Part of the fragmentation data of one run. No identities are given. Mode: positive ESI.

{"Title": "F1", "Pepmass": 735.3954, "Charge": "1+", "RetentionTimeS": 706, "peakList": [[735.3913, 999], [615.4407, 28], [264.8342, 12], [193.9038, 12], [517.8825, 12], [713.6084, 11], [196.0070, 11], [136.1764, 10], [200.9079, 10]]}

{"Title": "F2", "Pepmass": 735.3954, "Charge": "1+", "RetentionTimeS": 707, "peakList": [[735.3918, 999], [615.4350, 30], [544.8342, 18], [713.0466, 17], [213.7477, 16], [99.9649, 16], [555.2565, 16], [443.6712, 16], [145.1726, 16], [195.9030, 15], [79.8977, 12]]}

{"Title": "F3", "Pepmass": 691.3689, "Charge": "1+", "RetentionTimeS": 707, "peakList": [[691.3654, 999], [571.4138, 27], [393.8761, 5]]}

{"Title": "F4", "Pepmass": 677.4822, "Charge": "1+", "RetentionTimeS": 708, "peakList": [[677.4781, 999], [677.3472, 81], [677.6218, 27]]}

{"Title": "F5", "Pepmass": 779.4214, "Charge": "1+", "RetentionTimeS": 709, "peakList": [[779.4175, 999], [660.4633, 17], [119.0998, 13], [427.0111, 12], [777.5279, 11], [321.7594, 11], [626.5681, 11], [356.1118, 11], [83.0102, 11], [64.0346, 11], [389.0932, 11], [156.9697, 11], [724.0898, 11], [452.3917, 11], [447.1826, 10], [295.2900, 10], [197.7696, 10], [173.8587, 10], [96.8804, 9], [439.8420, 9]]}

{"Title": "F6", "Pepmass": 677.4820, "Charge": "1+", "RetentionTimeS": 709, "peakList": [[677.4784, 999], [677.3456, 65], [677.5770, 35], [677.6224, 29]]}

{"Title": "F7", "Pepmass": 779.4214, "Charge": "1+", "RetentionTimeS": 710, "peakList": [[779.4174, 999], [660.4626, 26], [256.8913, 11], [628.4755, 11], [289.7748, 11], [742.4904, 11], [642.2974, 11], [382.2687, 11], [172.8795, 11], [79.0076, 10], [526.1445, 10], [96.0629, 10], [94.0030, 10], [59.9333, 9], [89.9533, 9], [144.9041, 9]]}

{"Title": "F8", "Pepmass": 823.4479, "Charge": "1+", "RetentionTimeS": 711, "peakList": [[823.4425, 999], [703.4943, 23], [704.4852, 18], [424.8594, 8], [152.8376, 7], [716.7664, 7], [663.9899, 6], [657.3800, 6], [516.3388, 6], [667.4285, 6], [646.3663, 6], [633.4348, 6], [367.2318, 6], [238.7413, 6], [66.0834, 6], [373.8461, 6], [62.9616, 6], [474.9090, 6], [120.8713, 6], [253.2551, 6], [120.8430, 5], [80.1136, 5], [290.8912, 5]]}

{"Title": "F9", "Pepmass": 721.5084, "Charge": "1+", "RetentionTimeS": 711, "peakList": [[721.5023, 999], [601.4265, 6]]}

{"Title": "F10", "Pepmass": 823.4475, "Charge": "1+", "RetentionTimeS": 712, "peakList": [[823.4426, 999], [703.4879, 22], [760.4974, 10], [218.9273, 9], [237.0969, 9], [710.3315, 9], [199.8532, 9], [541.9001, 9], [302.9564, 8], [201.9631, 8], [251.8170, 8], [123.9130, 8], [83.1124, 7], [96.9335, 7], [92.0260, 7], [228.0366, 7], [141.1135, 7], [58.0176, 7], [58.9489, 6]]}

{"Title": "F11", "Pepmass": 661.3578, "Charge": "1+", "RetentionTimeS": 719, "peakList": [[661.3535, 999], [541.4053, 37], [542.4100, 15], [638.7539, 6]]}

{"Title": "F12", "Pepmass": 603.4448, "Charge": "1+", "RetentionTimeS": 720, "peakList": [[603.4419, 999], [602.4304, 15]]}

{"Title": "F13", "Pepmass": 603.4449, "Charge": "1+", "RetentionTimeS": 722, "peakList": [[603.4420, 999], [602.4289, 20]]}

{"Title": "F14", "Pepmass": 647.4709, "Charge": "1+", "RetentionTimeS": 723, "peakList": [[647.4677, 999], [646.4575, 33], [647.3434, 28]]}

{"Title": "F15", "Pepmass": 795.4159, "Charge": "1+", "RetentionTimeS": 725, "peakList": [[795.4045, 999], [675.4564, 21], [676.4567, 10], [119.8805, 7], [455.7837, 7], [617.8010, 7], [359.0824, 7], [439.6742, 7], [268.2975, 6], [285.7922, 6], [761.1580, 6], [670.7957, 6], [108.8767, 6], [763.0882, 6], [64.0888, 6], [670.9200, 6], [104.8660, 6]]}

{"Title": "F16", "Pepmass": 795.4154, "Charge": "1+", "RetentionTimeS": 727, "peakList": [[675.4600, 999], [679.0294, 397], [462.7452, 378], [394.6736, 376], [84.0685, 369], [50.9879, 356], [560.1806, 349], [137.9041, 340], [435.7067, 340], [131.1416, 325]]}

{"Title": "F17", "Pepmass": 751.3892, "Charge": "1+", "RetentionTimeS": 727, "peakList": [[631.4323, 999], [630.4487, 444], [612.7765, 388], [347.2178, 350], [260.2976, 258], [385.0278, 251], [227.1982, 238], [299.2440, 229], [148.0832, 226], [111.0990, 223], [302.9692, 217], [99.0392, 200], [66.0300, 189]]}

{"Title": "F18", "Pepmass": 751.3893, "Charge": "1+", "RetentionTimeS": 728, "peakList": [[632.4303, 999], [631.4366, 703], [630.4496, 570], [318.6855, 537], [572.4802, 428], [410.4937, 406], [516.0859, 398], [158.9984, 381], [266.2946, 373], [207.7968, 373], [403.6753, 367], [174.8188, 356], [140.0255, 355], [525.9695, 354], [89.0737, 345], [351.8375, 343], [271.2263, 342], [163.9755, 339], [97.1290, 337], [143.0368, 337], [119.9654, 326], [372.3715, 323], [216.1934, 321], [168.1010, 318], [52.9852, 317], [80.1155, 312], [175.0608, 306], [52.0797, 305]]}

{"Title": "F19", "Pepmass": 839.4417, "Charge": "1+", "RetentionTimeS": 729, "peakList": [[839.4376, 999], [719.4850, 20], [720.4820, 17], [241.0995, 9], [182.7966, 8], [182.8357, 8], [549.4562, 8], [368.2254, 8], [335.7773, 8], [152.0260, 8], [196.2292, 7], [715.8170, 7], [84.8732, 7], [284.7986, 7], [138.9902, 7], [278.2102, 7], [175.1460, 7], [94.9880, 6]]}

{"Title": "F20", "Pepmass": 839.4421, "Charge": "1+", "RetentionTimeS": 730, "peakList": [[839.4368, 999], [719.4762, 23], [671.6900, 8], [67.0175, 8], [127.1295, 7], [268.2711, 7], [720.4868, 7], [319.7743, 7], [103.1139, 7], [149.9861, 7], [239.8072, 7], [59.9572, 6], [231.9491, 6], [54.9903, 6]]}

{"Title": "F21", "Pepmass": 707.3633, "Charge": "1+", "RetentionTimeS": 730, "peakList": [[587.4107, 999], [681.6277, 183], [606.7933, 182], [615.2135, 176], [588.4081, 176], [124.9498, 174], [326.2053, 168], [311.8396, 164], [104.8677, 164], [644.3186, 164], [310.3004, 158]]}

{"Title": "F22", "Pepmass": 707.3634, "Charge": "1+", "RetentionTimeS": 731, "peakList": [[587.4109, 999], [449.2979, 950], [528.4661, 645], [203.0521, 580], [588.4183, 340], [123.1310, 231], [585.6981, 226], [193.8396, 221], [579.3492, 220], [95.1145, 219], [328.2121, 219], [196.2023, 215], [456.9075, 215], [211.2614, 212], [121.1583, 201]]}

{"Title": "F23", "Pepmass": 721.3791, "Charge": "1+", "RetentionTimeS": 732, "peakList": [[601.4201, 999], [397.2750, 756], [62.9246, 414], [425.2652, 413], [202.2030, 398], [583.2751, 395], [265.2084, 383], [715.1203, 374], [108.0032, 371], [427.0627, 353], [57.0064, 294]]}

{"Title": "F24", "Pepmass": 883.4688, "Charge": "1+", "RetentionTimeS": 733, "peakList": [[883.4614, 999], [458.4197, 19], [518.7549, 18], [491.8368, 15], [458.8931, 14], [106.0825, 13], [72.0301, 12], [701.2531, 12], [135.1005, 12], [87.0618, 12], [661.3175, 12], [74.0955, 12], [540.5679, 11], [417.3447, 11], [642.9193, 11], [219.7971, 11], [476.7728, 11]]}

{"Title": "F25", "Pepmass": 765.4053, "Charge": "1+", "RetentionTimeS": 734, "peakList": [[120.9656, 999], [369.3432, 792], [264.9590, 615], [324.0890, 594], [702.4684, 589], [377.8007, 557], [523.7589, 545], [459.0919, 500]]}

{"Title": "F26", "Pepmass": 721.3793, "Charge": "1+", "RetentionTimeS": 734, "peakList": [[601.4197, 999], [397.2731, 832], [517.4283, 459], [537.5689, 404], [213.2101, 363], [691.8414, 331], [601.8498, 321], [386.1776, 318], [335.6517, 312], [468.3055, 312], [271.2443, 311], [341.1914, 311], [214.2491, 303], [108.0300, 294], [185.8842, 290], [647.4647, 287], [131.9789, 287], [119.1326, 284], [235.9117, 279], [107.9406, 260]]}

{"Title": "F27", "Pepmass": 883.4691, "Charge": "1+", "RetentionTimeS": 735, "peakList": [[883.4614, 999], [295.8110, 18], [439.0023, 15], [852.4898, 14], [454.7146, 13], [95.9751, 13], [68.0021, 13], [163.8250, 12], [153.1537, 12], [462.0335, 12], [646.9563, 11], [593.9150, 11], [714.8473, 11], [185.0262, 11], [170.8879, 10]]}

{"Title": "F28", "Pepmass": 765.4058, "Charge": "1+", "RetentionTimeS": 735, "peakList": [[645.4510, 999], [646.4508, 663], [164.0085, 634], [592.3734, 511], [131.9564, 457], [71.0548, 403], [368.2660, 402], [96.0043, 398], [207.8746, 397], [582.8810, 396], [582.9629, 394], [199.8900, 393], [76.0391, 385], [369.8868, 384], [242.1632, 384], [747.5195, 383], [207.7731, 374], [447.3190, 371], [462.0582, 363], [220.2296, 360], [74.9403, 324], [140.9789, 324]]}

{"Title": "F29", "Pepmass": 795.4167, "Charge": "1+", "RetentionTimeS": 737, "peakList": [[795.4126, 999], [675.4600, 24], [676.4571, 8], [727.1147, 6], [192.1960, 6]]}

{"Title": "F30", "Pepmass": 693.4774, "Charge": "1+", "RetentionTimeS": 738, "peakList": [[693.4714, 999], [309.2776, 152], [310.2810, 50], [311.2917, 15], [307.2612, 11], [312.2954, 10], [214.7522, 6], [447.8361, 6], [281.8691, 6], [543.9800, 5], [566.1578, 5], [324.7562, 5], [133.0999, 5], [394.8035, 5], [244.8268, 5]]}

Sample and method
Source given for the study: environmental samples
MS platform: LTQ Orbitrap Elite
Study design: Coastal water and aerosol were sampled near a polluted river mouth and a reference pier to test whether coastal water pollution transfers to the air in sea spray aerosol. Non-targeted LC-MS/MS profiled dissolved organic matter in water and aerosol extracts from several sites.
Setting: river water (Tijuana River)
Latitude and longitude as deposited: 32.55 N, 117.08 W
Material: seawater or river water
Method: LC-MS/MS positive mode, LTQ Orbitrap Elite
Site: Tijuana River
Extract: PPL solid-phase extraction
Study: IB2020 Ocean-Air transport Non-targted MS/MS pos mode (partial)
